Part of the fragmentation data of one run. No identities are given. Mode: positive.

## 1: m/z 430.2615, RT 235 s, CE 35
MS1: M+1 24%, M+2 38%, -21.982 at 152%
129.9173 (60) | 152.8203 (81) | 173.9637 (63) | 244.9024 (66) | 358.3093 (1000) | 381.1988 (64) | 394.2874 (69) | 430.2639 (73)

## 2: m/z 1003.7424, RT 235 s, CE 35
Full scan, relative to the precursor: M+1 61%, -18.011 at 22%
109.1011 (6) | 353.2312 (50) | 372.3988 (7) | 673.5034 (153) | 674.8260 (6) | 692.0823 (6) | 721.4877 (129) | 725.3043 (7) | 930.0179 (7) | 1003.7433 (1000)

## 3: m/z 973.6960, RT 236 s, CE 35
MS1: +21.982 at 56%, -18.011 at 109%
216.8503 (31) | 236.7834 (33) | 285.0807 (30) | 318.9372 (37) | 510.2525 (32) | 618.7012 (34) | 645.4720 (72) | 717.4557 (49) | 733.5094 (43) | 973.6940 (1000)

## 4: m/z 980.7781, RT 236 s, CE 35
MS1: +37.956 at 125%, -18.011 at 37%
109.1011 (509) | 191.9274 (435) | 227.8190 (497) | 355.4052 (522) | 530.5784 (480) | 547.4022 (521) | 587.4677 (681) | 615.4985 (1000) | 800.9500 (502) | 830.3464 (496)

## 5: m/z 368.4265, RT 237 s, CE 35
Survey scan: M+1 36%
71.0855 (14) | 81.0699 (9) | 145.1010 (6) | 164.9207 (13) | 340.8374 (5) | 368.4264 (1000)

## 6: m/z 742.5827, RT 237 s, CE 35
89.0597 (594) | 90.8958 (303) | 95.8761 (315) | 97.0936 (323) | 133.0864 (435) | 276.1804 (569) | 311.2951 (837) | 493.3912 (1000) | 653.1376 (587)

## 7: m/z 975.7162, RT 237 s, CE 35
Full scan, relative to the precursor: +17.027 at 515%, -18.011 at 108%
133.0859 (63) | 177.1125 (27) | 371.9221 (24) | 391.9949 (24) | 645.4730 (42) | 647.4879 (70) | 719.4748 (75) | 901.6533 (26) | 952.7375 (29) | 975.7128 (1000)

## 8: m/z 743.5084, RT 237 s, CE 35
90.0714 (116) | 95.9021 (148) | 104.0563 (155) | 130.9418 (179) | 162.9180 (190) | 399.3802 (263) | 743.5139 (1000)

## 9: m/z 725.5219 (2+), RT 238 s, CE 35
133.0860 (1000) | 147.3491 (90) | 147.3596 (149) | 173.4585 (369) | 177.1123 (340) | 178.1152 (100) | 221.1386 (175) | 341.3420 (95) | 385.3696 (104) | 531.4041 (146)

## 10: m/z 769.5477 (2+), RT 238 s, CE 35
133.0860 (955) | 173.4565 (1000) | 173.4656 (296) | 177.1122 (680) | 221.1385 (374) | 341.3419 (184) | 385.3697 (184) | 769.5453 (384) | 1256.8964 (145) | 1301.9381 (144)

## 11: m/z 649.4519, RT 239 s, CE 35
81.0112 (40) | 89.0600 (57) | 149.9992 (39) | 257.8268 (41) | 309.1442 (42) | 408.8197 (41) | 574.7071 (49) | 610.9182 (43) | 641.8708 (45) | 649.4501 (1000)

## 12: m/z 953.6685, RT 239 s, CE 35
113.8621 (31) | 127.1650 (30) | 133.0860 (55) | 147.1176 (33) | 231.8119 (42) | 277.3075 (34) | 281.2261 (36) | 664.8979 (43) | 759.4380 (49) | 953.6731 (1000)

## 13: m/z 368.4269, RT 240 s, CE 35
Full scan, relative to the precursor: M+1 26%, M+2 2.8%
71.0855 (7) | 173.4579 (18) | 368.4265 (1000)

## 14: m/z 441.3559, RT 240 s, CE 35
71.0855 (104) | 89.0597 (179) | 155.0050 (93) | 356.2278 (110) | 441.3565 (1000)

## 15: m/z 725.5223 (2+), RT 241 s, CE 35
133.0860 (1000) | 173.4556 (614) | 173.4652 (333) | 177.1125 (414) | 221.1386 (137) | 375.4217 (88) | 441.2705 (123) | 717.5056 (95) | 1204.8829 (89) | 1325.3942 (92)

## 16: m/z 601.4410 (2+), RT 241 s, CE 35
117.0911 (201) | 133.0860 (868) | 134.0892 (197) | 173.4567 (1000) | 173.4659 (236) | 177.1123 (529) | 221.1386 (136) | 578.5544 (150) | 785.4980 (201) | 921.6939 (161)

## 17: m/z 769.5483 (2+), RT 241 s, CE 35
133.0860 (1000) | 173.4603 (742) | 177.1124 (671) | 221.1386 (278) | 341.3418 (165) | 385.3688 (136) | 761.0336 (126) | 769.5470 (281) | 1256.9023 (118) | 1300.9410 (101)

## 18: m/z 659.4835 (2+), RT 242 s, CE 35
133.0862 (71) | 173.4575 (442) | 177.1128 (36) | 215.7739 (34) | 490.3593 (55) | 537.6073 (34) | 662.4686 (1000) | 877.4937 (48) | 1086.7543 (54) | 1192.0312 (36)

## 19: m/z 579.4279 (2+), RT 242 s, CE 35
117.0911 (126) | 133.0861 (1000) | 134.0894 (154) | 173.4582 (749) | 177.1124 (474) | 199.1258 (111) | 221.1389 (144) | 571.4142 (102) | 785.4964 (106) | 1009.7469 (116)

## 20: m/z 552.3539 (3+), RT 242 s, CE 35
147.3412 (175) | 147.3521 (213) | 147.3620 (349) | 147.3810 (146) | 173.4544 (350) | 173.4640 (473) | 177.1122 (466) | 221.1380 (282) | 283.1758 (224) | 535.4581 (1000)

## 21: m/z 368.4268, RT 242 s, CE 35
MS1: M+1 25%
71.0855 (8) | 164.9205 (6) | 368.4265 (1000)

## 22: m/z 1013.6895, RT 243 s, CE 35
103.0820 (45) | 133.9218 (45) | 141.0886 (46) | 184.8529 (60) | 284.1844 (77) | 474.5529 (89) | 486.0507 (66) | 830.7792 (69) | 901.7446 (77) | 1013.6931 (1000)

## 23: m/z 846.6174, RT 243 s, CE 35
184.0737 (183) | 245.0831 (74) | 301.0774 (77) | 341.3893 (77) | 519.7133 (89) | 556.4216 (78) | 642.9445 (84) | 783.3195 (99) | 808.1083 (94) | 846.6131 (1000)

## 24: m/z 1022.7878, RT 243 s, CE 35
163.9752 (726) | 169.0968 (657) | 175.8616 (780) | 177.8661 (738) | 184.1399 (714) | 222.1228 (843) | 449.3642 (849) | 638.2812 (886) | 729.7231 (980) | 840.5807 (1000)

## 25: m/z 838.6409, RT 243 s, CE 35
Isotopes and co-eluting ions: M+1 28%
89.0598 (750) | 95.0855 (787) | 133.0867 (498) | 207.9600 (527) | 227.1281 (618) | 261.1172 (463) | 410.1343 (596) | 418.4292 (539) | 493.3897 (1000) | 785.5906 (805)

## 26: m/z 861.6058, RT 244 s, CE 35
133.0860 (636) | 149.8457 (194) | 177.1122 (300) | 255.2475 (220) | 264.7967 (213) | 342.3469 (309) | 529.3910 (234) | 609.7451 (221) | 844.6453 (390) | 861.5976 (1000)

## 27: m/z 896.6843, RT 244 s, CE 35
98.0773 (508) | 102.1231 (466) | 116.0237 (583) | 135.1173 (688) | 193.0906 (822) | 208.8436 (769) | 254.2090 (997) | 434.7000 (1000) | 785.4105 (952)

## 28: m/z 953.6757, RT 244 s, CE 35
96.0627 (21) | 110.9231 (24) | 133.0860 (67) | 151.8364 (32) | 242.8091 (37) | 283.7383 (33) | 287.1667 (41) | 293.2122 (45) | 303.3037 (43) | 953.6733 (1000)

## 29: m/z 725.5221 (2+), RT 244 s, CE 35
133.0860 (1000) | 173.4577 (993) | 177.1124 (581) | 221.1387 (300) | 309.1914 (199) | 341.3409 (157) | 385.3698 (153) | 717.0081 (201) | 725.5189 (210) | 1168.8567 (148)

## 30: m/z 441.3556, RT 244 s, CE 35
71.9206 (236) | 83.9009 (238) | 88.9855 (271) | 89.0598 (402) | 101.0517 (285) | 133.0863 (318) | 169.9759 (232) | 235.9949 (245) | 315.1572 (697) | 441.3563 (1000)

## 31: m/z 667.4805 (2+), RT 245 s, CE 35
133.0860 (1000) | 173.4601 (873) | 177.1124 (454) | 199.1256 (180) | 221.1387 (302) | 243.1524 (129) | 313.3105 (148) | 659.4688 (171) | 916.5673 (110) | 1096.8120 (112)

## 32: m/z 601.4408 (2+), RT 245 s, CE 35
133.0860 (1000) | 147.3397 (165) | 147.3500 (239) | 147.3598 (398) | 173.4546 (336) | 173.4639 (441) | 177.1123 (479) | 305.9465 (168) | 593.4292 (143) | 730.9713 (131)

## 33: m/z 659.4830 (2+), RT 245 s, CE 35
133.0858 (71) | 173.4542 (216) | 173.4637 (352) | 490.3610 (69) | 662.4700 (1000) | 684.7070 (51) | 789.4470 (74) | 833.4744 (61) | 877.5010 (48) | 921.5296 (69)

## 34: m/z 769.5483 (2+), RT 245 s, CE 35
133.0860 (1000) | 147.3595 (141) | 173.4570 (270) | 177.1124 (526) | 199.1256 (127) | 221.1387 (256) | 309.1913 (130) | 341.3423 (195) | 385.3686 (138) | 769.5420 (211)

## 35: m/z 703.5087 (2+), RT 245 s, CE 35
133.0860 (1000) | 173.4542 (601) | 173.4637 (880) | 177.1123 (714) | 199.1259 (242) | 221.1387 (563) | 341.3431 (243) | 385.3698 (221) | 695.4984 (211) | 873.5427 (200)

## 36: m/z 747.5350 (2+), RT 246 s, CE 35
133.0860 (1000) | 173.4542 (568) | 173.4637 (922) | 177.1122 (773) | 184.0736 (213) | 221.1389 (442) | 341.3423 (244) | 385.3698 (216) | 634.4040 (177) | 1125.8120 (208)

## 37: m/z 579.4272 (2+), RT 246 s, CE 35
133.0859 (917) | 173.4539 (427) | 173.4633 (1000) | 177.1123 (394) | 199.1257 (314) | 221.1386 (385) | 279.1653 (169) | 353.2163 (189) | 1039.5831 (158) | 1041.5977 (167)

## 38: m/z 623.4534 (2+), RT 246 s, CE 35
133.0860 (789) | 173.4558 (1000) | 173.4654 (452) | 177.1123 (449) | 197.0774 (109) | 199.1256 (133) | 221.1386 (272) | 614.6506 (119) | 828.5127 (128) | 989.0408 (112)

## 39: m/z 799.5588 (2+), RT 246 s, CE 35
133.0860 (1000) | 147.3559 (258) | 147.3658 (156) | 173.4548 (314) | 173.4644 (284) | 177.1122 (472) | 184.0734 (481) | 221.1390 (189) | 313.3105 (197) | 799.5673 (916)

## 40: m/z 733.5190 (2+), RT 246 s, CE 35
133.0860 (990) | 173.4548 (1000) | 173.4645 (964) | 177.1125 (425) | 284.4692 (237) | 293.0192 (288) | 310.3821 (229) | 568.2588 (291) | 961.6057 (267) | 1430.9084 (258)

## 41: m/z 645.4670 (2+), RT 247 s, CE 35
133.0860 (422) | 134.0894 (101) | 173.4587 (1000) | 177.1123 (255) | 218.7144 (75) | 221.1382 (93) | 494.4126 (73) | 550.5903 (75) | 923.3072 (93) | 983.0259 (78)

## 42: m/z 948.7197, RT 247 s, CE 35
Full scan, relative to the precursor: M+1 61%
128.8980 (205) | 133.0859 (1000) | 135.8573 (229) | 173.9734 (299) | 177.1123 (457) | 218.9448 (258) | 252.7748 (299) | 330.1958 (284) | 380.0462 (328) | 430.0947 (297)

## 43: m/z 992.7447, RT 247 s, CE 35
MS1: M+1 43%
133.0860 (1000) | 154.8106 (331) | 177.1122 (650) | 183.1443 (301) | 228.2265 (307) | 267.9445 (324) | 546.5925 (320) | 853.9070 (390) | 941.0651 (389) | 976.7310 (457)

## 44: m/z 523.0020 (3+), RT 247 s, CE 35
133.0859 (1000) | 147.3530 (567) | 147.3641 (563) | 147.3748 (232) | 173.4633 (848) | 177.1124 (503) | 221.1390 (284) | 717.8419 (209) | 1145.8905 (216) | 1258.0240 (217)

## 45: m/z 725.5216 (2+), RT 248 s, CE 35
133.0860 (474) | 173.4609 (1000) | 177.1125 (297) | 199.1259 (108) | 221.1393 (134) | 341.3425 (118) | 699.3344 (103) | 717.0074 (137) | 828.5192 (122) | 943.5728 (109)

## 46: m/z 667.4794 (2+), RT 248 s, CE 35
133.0859 (531) | 173.4558 (1000) | 173.4653 (456) | 177.1125 (228) | 205.7993 (141) | 227.7344 (126) | 248.0199 (126) | 686.4574 (131) | 887.0269 (145) | 1165.0566 (140)

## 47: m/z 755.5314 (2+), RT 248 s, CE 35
133.0860 (799) | 134.0898 (163) | 173.4541 (542) | 173.4635 (1000) | 177.1126 (474) | 221.1388 (221) | 312.4396 (168) | 352.9858 (158) | 524.0989 (179) | 961.5897 (151)

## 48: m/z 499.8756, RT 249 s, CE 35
89.0597 (1000) | 117.0910 (377) | 133.0861 (480) | 177.1120 (367) | 199.1252 (286) | 297.0051 (318) | 335.8800 (275) | 499.8770 (277)

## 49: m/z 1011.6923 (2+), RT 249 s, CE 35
173.4599 (1000) | 189.3815 (70) | 266.3205 (75) | 388.0458 (75) | 559.4161 (72) | 977.8497 (81) | 1011.6880 (99) | 1063.8267 (85) | 1105.9688 (86) | 1476.8341 (105)

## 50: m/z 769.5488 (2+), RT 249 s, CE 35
133.0860 (1000) | 173.4545 (330) | 173.4640 (384) | 177.1123 (531) | 199.1247 (100) | 221.1387 (285) | 229.6521 (93) | 341.3423 (121) | 385.3689 (138) | 769.5390 (149)

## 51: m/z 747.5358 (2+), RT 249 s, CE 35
133.0860 (1000) | 173.4572 (644) | 173.4666 (130) | 177.1124 (516) | 184.0734 (138) | 199.1256 (112) | 221.1386 (238) | 243.1521 (105) | 341.3426 (152) | 353.2178 (116)

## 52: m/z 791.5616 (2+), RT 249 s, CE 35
133.0860 (1000) | 173.4561 (459) | 173.4654 (165) | 177.1124 (453) | 184.0736 (247) | 199.1255 (142) | 221.1389 (185) | 385.3692 (136) | 774.5707 (118) | 783.5494 (132)

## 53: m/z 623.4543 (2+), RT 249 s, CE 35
117.0911 (139) | 133.0860 (1000) | 173.4549 (284) | 173.4646 (266) | 177.1124 (416) | 199.1253 (150) | 221.1385 (201) | 265.1649 (113) | 313.3102 (126) | 920.6823 (95)

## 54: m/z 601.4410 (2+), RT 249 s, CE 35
117.0911 (126) | 133.0860 (1000) | 134.0894 (163) | 173.4615 (733) | 177.1122 (515) | 221.1390 (151) | 221.6397 (130) | 243.1512 (114) | 891.1842 (86) | 1053.2241 (83)

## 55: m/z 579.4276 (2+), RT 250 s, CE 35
117.0911 (126) | 133.0859 (1000) | 173.4610 (895) | 177.1123 (470) | 184.0733 (107) | 199.1254 (176) | 221.1386 (227) | 221.6402 (130) | 459.2923 (108) | 965.7146 (114)

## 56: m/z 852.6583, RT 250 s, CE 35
129.0850 (575) | 226.2095 (698) | 313.2758 (795) | 563.4727 (953) | 612.4938 (781) | 687.2112 (1000) | 842.1940 (935)

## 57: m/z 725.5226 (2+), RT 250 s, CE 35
133.0860 (1000) | 134.0896 (125) | 173.4596 (493) | 175.0966 (135) | 177.1123 (390) | 221.1391 (162) | 341.3434 (133) | 353.2178 (110) | 385.3683 (116) | 386.3728 (121)

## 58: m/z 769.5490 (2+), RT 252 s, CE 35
133.0860 (900) | 173.4571 (1000) | 173.4663 (202) | 177.1123 (343) | 195.7052 (99) | 221.1388 (177) | 288.9022 (105) | 712.0309 (105) | 1070.6240 (99) | 1261.0193 (99)

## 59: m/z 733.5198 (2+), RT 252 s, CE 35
133.0859 (738) | 134.0893 (114) | 173.4581 (1000) | 177.1123 (426) | 221.1392 (142) | 265.1638 (96) | 286.3500 (88) | 309.1901 (92) | 313.3106 (149) | 855.3787 (87)

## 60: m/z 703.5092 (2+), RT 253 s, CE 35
133.0861 (1000) | 173.4564 (911) | 173.4655 (245) | 177.1125 (562) | 199.1259 (248) | 221.1389 (483) | 341.3423 (262) | 568.8536 (167) | 686.5145 (159) | 1124.8236 (188)

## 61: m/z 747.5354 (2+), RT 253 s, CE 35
133.0860 (1000) | 173.4530 (122) | 173.4623 (803) | 177.1123 (463) | 199.1259 (106) | 221.1389 (249) | 341.3437 (117) | 872.5349 (101) | 960.6029 (100) | 1125.8290 (102)

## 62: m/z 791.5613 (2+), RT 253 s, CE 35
133.0860 (1000) | 173.4540 (387) | 173.4636 (688) | 177.1125 (410) | 184.0737 (179) | 221.1390 (195) | 341.3432 (160) | 735.9468 (105) | 774.5604 (179) | 791.5724 (429)

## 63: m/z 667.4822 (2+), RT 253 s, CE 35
131.0706 (154) | 133.0860 (1000) | 173.4545 (543) | 173.4643 (600) | 177.1125 (407) | 199.1256 (211) | 221.1385 (230) | 313.3107 (204) | 357.3360 (167) | 1008.7497 (142)

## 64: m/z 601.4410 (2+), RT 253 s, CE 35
117.0911 (129) | 133.0860 (1000) | 147.3552 (120) | 147.3646 (147) | 173.4579 (401) | 177.1124 (587) | 221.1387 (260) | 265.1654 (91) | 416.2602 (99) | 784.4929 (104)

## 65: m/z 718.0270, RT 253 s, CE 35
89.0604 (1000) | 133.0870 (624) | 177.1134 (384) | 184.0751 (818) | 317.8473 (179) | 319.1049 (190) | 367.9614 (210) | 427.9390 (196) | 516.6761 (207) | 522.4045 (183)

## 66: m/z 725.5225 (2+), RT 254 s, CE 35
133.0860 (1000) | 173.4552 (946) | 173.4647 (846) | 177.1123 (538) | 221.1385 (348) | 310.1922 (143) | 341.3436 (146) | 476.5032 (154) | 498.5571 (147) | 1041.3160 (146)

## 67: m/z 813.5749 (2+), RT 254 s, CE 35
173.4553 (1000) | 173.4648 (782) | 177.1123 (702) | 199.1250 (177) | 221.1376 (224) | 309.1898 (185) | 715.5626 (219) | 813.5753 (407) | 1054.3563 (198) | 1581.7274 (176)

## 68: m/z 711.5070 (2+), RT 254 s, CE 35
133.0860 (1000) | 173.4576 (854) | 177.1122 (522) | 199.1261 (115) | 221.1392 (215) | 313.3107 (156) | 711.5021 (156) | 916.5708 (123) | 960.5950 (116) | 1141.8142 (108)

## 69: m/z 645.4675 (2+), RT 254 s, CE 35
133.0860 (1000) | 173.4549 (554) | 173.4646 (477) | 177.1124 (452) | 221.1388 (237) | 353.2184 (140) | 460.2836 (146) | 645.4764 (273) | 723.4403 (110) | 1053.7754 (118)

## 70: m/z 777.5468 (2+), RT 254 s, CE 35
133.0860 (502) | 173.4641 (221) | 184.0735 (1000) | 299.0620 (381) | 301.0600 (245) | 355.0709 (289) | 356.0715 (236) | 357.0689 (297) | 359.0297 (262) | 759.5731 (262)

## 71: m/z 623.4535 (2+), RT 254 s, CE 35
117.0911 (199) | 133.0860 (1000) | 173.4575 (813) | 177.1125 (436) | 199.1253 (136) | 204.2354 (134) | 221.1388 (157) | 230.1538 (144) | 313.3093 (157) | 561.4524 (273)

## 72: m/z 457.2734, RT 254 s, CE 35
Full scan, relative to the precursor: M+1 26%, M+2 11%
75.0720 (289) | 79.0631 (292) | 171.7905 (267) | 182.8708 (263) | 233.9333 (283) | 240.1773 (280) | 370.3683 (277) | 375.2725 (281) | 457.2760 (1000)

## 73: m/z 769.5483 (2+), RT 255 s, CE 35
133.0860 (1000) | 173.4527 (211) | 173.4621 (1000) | 177.1122 (550) | 199.1258 (173) | 221.1386 (288) | 309.1912 (162) | 341.3426 (186) | 769.5504 (174) | 1136.6923 (128)

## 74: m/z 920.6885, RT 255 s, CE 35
126.0648 (288) | 133.0860 (1000) | 146.8859 (295) | 178.8698 (325) | 194.2290 (356) | 234.2913 (381) | 359.7290 (390) | 419.5015 (412) | 658.4818 (455) | 904.6725 (446)

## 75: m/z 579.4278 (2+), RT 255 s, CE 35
133.0860 (1000) | 134.0894 (169) | 147.3586 (249) | 173.4543 (174) | 173.4636 (308) | 177.1123 (541) | 199.1259 (175) | 221.1386 (289) | 221.6402 (153) | 562.4554 (197)

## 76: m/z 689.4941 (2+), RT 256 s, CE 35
133.0860 (1000) | 134.0894 (167) | 173.4555 (709) | 173.4653 (444) | 177.1124 (422) | 199.1257 (149) | 221.1388 (211) | 505.3141 (172) | 691.4592 (132) | 691.5169 (146)

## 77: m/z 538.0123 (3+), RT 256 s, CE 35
173.4610 (1000) | 177.1123 (365) | 199.1257 (201) | 206.0123 (104) | 221.1386 (203) | 309.1911 (108) | 815.2320 (105) | 834.2266 (113) | 873.9771 (116) | 953.4659 (144)

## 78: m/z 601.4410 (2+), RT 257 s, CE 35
133.0860 (38) | 147.3559 (49) | 173.4620 (95) | 603.4599 (1000)

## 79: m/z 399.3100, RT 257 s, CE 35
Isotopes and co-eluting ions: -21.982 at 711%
71.0856 (82) | 114.0193 (58) | 125.0229 (76) | 169.0439 (64) | 206.9910 (65) | 286.3086 (59) | 399.3091 (1000)

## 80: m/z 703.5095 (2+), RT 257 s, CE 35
133.0860 (1000) | 147.3477 (100) | 147.3576 (255) | 147.3676 (119) | 173.4585 (541) | 177.1124 (346) | 221.1386 (270) | 353.2193 (107) | 385.3695 (103) | 703.5068 (106)

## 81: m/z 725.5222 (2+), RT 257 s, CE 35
133.0860 (1000) | 173.4631 (220) | 177.1124 (481) | 199.1255 (147) | 221.1388 (266) | 341.3426 (153) | 385.3694 (120) | 717.5110 (102) | 725.5212 (123) | 1080.7936 (101)

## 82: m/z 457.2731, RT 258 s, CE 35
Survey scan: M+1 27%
136.9139 (198) | 195.9594 (212) | 236.9084 (169) | 457.2752 (1000)

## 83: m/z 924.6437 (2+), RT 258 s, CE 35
173.4550 (1000) | 173.4648 (775) | 177.1121 (311) | 300.9635 (304) | 336.7852 (275) | 384.3632 (244) | 924.6491 (688) | 1044.0873 (276) | 1610.0543 (292) | 1674.9786 (278)

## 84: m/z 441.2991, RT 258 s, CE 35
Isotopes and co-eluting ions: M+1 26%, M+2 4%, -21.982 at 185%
173.4533 (10) | 173.4617 (38) | 315.1571 (27) | 441.2986 (1000)

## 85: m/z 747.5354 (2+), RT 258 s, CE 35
133.0860 (1000) | 173.4615 (467) | 177.1124 (552) | 199.1259 (109) | 221.1387 (274) | 309.1916 (116) | 341.3425 (132) | 730.5436 (122) | 739.5271 (120) | 1004.6184 (107)

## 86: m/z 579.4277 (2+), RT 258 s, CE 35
117.0911 (98) | 133.0860 (1000) | 173.4595 (958) | 175.0968 (106) | 177.1124 (403) | 199.1261 (146) | 221.1389 (198) | 313.3107 (120) | 357.3367 (144) | 561.4547 (233)

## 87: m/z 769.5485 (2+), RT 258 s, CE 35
133.0861 (1000) | 147.3631 (118) | 173.4607 (453) | 177.1124 (395) | 221.1388 (259) | 341.3424 (208) | 353.2187 (108) | 769.5501 (110) | 1300.9235 (100) | 1301.9203 (99)

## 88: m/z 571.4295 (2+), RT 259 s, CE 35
133.0860 (837) | 173.4592 (1000) | 177.1124 (482) | 199.1258 (149) | 221.1388 (238) | 341.3411 (136) | 371.2285 (135) | 372.2317 (259) | 554.4357 (376) | 591.3596 (170)

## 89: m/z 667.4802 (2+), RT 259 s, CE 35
133.0861 (538) | 173.4591 (1000) | 177.1123 (234) | 199.1259 (102) | 221.1394 (174) | 313.3113 (110) | 372.8070 (81) | 471.6547 (87) | 492.3895 (89) | 1224.2396 (107)

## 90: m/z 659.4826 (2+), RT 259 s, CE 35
133.0861 (351) | 173.4597 (1000) | 177.1123 (158) | 199.6274 (78) | 221.1389 (171) | 282.4950 (81) | 399.6127 (84) | 404.6949 (77) | 492.1780 (84) | 702.0410 (88)

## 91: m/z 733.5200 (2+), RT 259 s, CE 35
133.0861 (675) | 173.4592 (1000) | 177.1126 (298) | 221.1385 (197) | 561.5582 (104) | 738.8397 (114) | 1026.4585 (97) | 1334.3650 (103) | 1344.1986 (100) | 1446.4073 (98)

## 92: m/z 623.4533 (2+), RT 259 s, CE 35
117.0911 (156) | 133.0859 (1000) | 147.3435 (182) | 147.3531 (313) | 147.3636 (282) | 173.4585 (762) | 177.1124 (414) | 199.1256 (215) | 221.1385 (286) | 357.3362 (172)

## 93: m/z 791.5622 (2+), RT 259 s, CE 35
133.0860 (1000) | 173.4542 (163) | 173.4637 (299) | 177.1122 (531) | 221.1385 (257) | 243.1516 (89) | 265.1646 (87) | 341.3431 (124) | 774.5679 (101) | 1092.6797 (88)

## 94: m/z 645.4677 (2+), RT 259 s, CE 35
117.0911 (156) | 133.0860 (1000) | 173.4574 (496) | 177.1122 (454) | 178.1157 (113) | 221.1386 (215) | 313.3102 (175) | 558.3860 (158) | 965.7180 (115) | 1097.7942 (110)

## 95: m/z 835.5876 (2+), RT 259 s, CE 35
173.4527 (153) | 173.4619 (1000) | 177.1124 (225) | 199.1252 (83) | 221.1389 (117) | 326.2168 (78) | 341.3434 (97) | 493.3904 (82) | 613.4808 (92) | 801.5892 (77)

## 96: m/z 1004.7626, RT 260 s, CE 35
126.9654 (485) | 133.0860 (1000) | 168.0957 (491) | 176.8952 (506) | 177.1130 (559) | 299.0006 (650) | 457.5239 (577)

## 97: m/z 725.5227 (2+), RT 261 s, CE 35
133.0860 (1000) | 173.4565 (356) | 173.4656 (114) | 177.1123 (368) | 221.1387 (142) | 283.1756 (112) | 341.3430 (145) | 725.5228 (119) | 828.5137 (112) | 1168.8479 (101)

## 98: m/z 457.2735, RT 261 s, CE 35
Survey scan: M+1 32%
71.8793 (320) | 89.0495 (250) | 96.9388 (287) | 127.8794 (267) | 138.0316 (321) | 354.3293 (287) | 457.2754 (1000)

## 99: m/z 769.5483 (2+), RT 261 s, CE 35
133.0860 (1000) | 173.4544 (459) | 173.4639 (606) | 177.1124 (507) | 221.1387 (422) | 341.3423 (289) | 761.5413 (201) | 769.5463 (317) | 1169.8782 (153) | 1389.9606 (162)

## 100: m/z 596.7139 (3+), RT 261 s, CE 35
147.3576 (200) | 173.4600 (436) | 177.1123 (171) | 221.1385 (171) | 281.0515 (156) | 299.0622 (631) | 311.2585 (216) | 415.0374 (148) | 561.4517 (1000) | 579.4839 (402)

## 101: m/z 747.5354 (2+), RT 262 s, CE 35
133.0860 (1000) | 134.0895 (210) | 173.4568 (840) | 173.4659 (184) | 177.1124 (389) | 184.0730 (175) | 221.1385 (137) | 341.3429 (121) | 731.5402 (120) | 749.5411 (395)

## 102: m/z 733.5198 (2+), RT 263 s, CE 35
133.0860 (931) | 173.4562 (1000) | 173.4655 (349) | 177.1123 (625) | 184.0733 (433) | 221.1382 (210) | 623.9227 (169) | 670.2850 (146) | 957.1381 (145) | 1048.6942 (162)

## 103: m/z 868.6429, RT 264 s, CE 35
133.0859 (728) | 169.9485 (670) | 240.2230 (774) | 261.2734 (851) | 531.4694 (902) | 827.1645 (1000)

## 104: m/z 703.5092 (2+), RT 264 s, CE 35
133.0860 (605) | 173.4590 (1000) | 177.1123 (304) | 221.1387 (91) | 266.6957 (97) | 420.1779 (114) | 438.5954 (91) | 458.4796 (94) | 576.7095 (95) | 955.3026 (95)

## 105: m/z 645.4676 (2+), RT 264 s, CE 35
133.0861 (445) | 173.4609 (1000) | 177.1123 (328) | 221.1392 (168) | 226.3459 (98) | 372.7273 (95) | 485.5369 (104) | 557.3802 (101) | 645.4727 (375) | 685.8663 (96)

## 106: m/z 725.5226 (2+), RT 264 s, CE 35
133.0860 (997) | 147.3486 (281) | 147.3587 (524) | 147.3680 (266) | 173.4623 (1000) | 177.1124 (572) | 221.1388 (385) | 341.3420 (236) | 385.3693 (381) | 717.5076 (233)

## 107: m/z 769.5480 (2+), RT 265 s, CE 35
133.0858 (326) | 173.4568 (1000) | 173.4660 (261) | 177.1123 (149) | 221.1379 (157) | 446.4882 (105) | 609.7107 (108) | 769.5466 (125) | 1171.6055 (109) | 1239.3400 (126)

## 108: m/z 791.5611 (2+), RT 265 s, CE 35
133.0861 (459) | 147.3426 (230) | 147.3533 (315) | 147.3622 (304) | 147.3728 (163) | 173.4621 (1000) | 177.1119 (248) | 230.1470 (157) | 945.0438 (171) | 1522.3506 (163)

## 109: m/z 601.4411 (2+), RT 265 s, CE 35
117.0910 (141) | 133.0860 (1000) | 134.0894 (119) | 173.4585 (718) | 177.1123 (451) | 178.1154 (133) | 199.1256 (114) | 221.1391 (144) | 785.4982 (123) | 965.7154 (113)

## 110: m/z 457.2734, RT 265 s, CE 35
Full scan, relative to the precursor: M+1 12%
144.1124 (219) | 172.9236 (237) | 211.0153 (218) | 430.0229 (237) | 437.5060 (225) | 457.2756 (1000)

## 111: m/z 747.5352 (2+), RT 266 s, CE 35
133.0860 (1000) | 173.4561 (651) | 173.4654 (241) | 177.1123 (315) | 191.5854 (107) | 221.1394 (159) | 647.9185 (110) | 812.2385 (105) | 1252.7324 (117) | 1495.2432 (111)

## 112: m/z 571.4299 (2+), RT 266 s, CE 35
133.0860 (1000) | 173.4559 (980) | 173.4653 (400) | 177.1124 (331) | 428.2606 (185) | 441.2975 (294) | 554.4323 (155) | 664.0674 (153) | 732.0380 (166) | 916.5185 (170)

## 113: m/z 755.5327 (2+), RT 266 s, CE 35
131.0704 (155) | 133.0860 (723) | 134.0892 (125) | 173.4581 (1000) | 177.1124 (468) | 222.1428 (123) | 251.6647 (125) | 313.3107 (262) | 357.3367 (144) | 430.3785 (140)

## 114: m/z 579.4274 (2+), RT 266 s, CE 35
133.0860 (1000) | 134.0891 (188) | 147.3516 (326) | 147.3617 (360) | 173.4587 (888) | 177.1123 (686) | 221.1385 (246) | 239.1499 (177) | 545.4575 (184) | 562.4552 (666)

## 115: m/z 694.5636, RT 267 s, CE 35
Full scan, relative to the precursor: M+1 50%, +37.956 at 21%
89.0598 (624) | 110.9328 (570) | 227.8823 (430) | 240.7461 (420) | 245.0645 (457) | 293.2121 (1000) | 339.2902 (579) | 355.8638 (500) | 476.3292 (549) | 631.4971 (765)

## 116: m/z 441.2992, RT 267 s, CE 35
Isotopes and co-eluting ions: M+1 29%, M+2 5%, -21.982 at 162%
315.1573 (38) | 441.2988 (1000)

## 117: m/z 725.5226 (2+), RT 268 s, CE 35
133.0861 (1000) | 134.0895 (181) | 173.4594 (921) | 177.1125 (452) | 178.1159 (129) | 221.1388 (113) | 353.2173 (118) | 642.8679 (102) | 718.5118 (112) | 1258.9104 (134)

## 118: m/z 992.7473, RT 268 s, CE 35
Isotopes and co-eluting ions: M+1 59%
103.0372 (404) | 110.1029 (415) | 116.8501 (541) | 123.9399 (571) | 141.1194 (666) | 148.0645 (584) | 157.9266 (696) | 885.9510 (1000)

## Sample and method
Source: Homo sapiens
Acquired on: Obitrap ID-X Tribrid
Study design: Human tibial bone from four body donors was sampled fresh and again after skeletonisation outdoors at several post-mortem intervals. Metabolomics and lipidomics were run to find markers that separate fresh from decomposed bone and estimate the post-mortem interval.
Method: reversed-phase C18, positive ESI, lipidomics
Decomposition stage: Fresh
Clinical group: deceased body donor
Time: 2-10 days (fresh, pre-placement)
Material: tibial bone
Project: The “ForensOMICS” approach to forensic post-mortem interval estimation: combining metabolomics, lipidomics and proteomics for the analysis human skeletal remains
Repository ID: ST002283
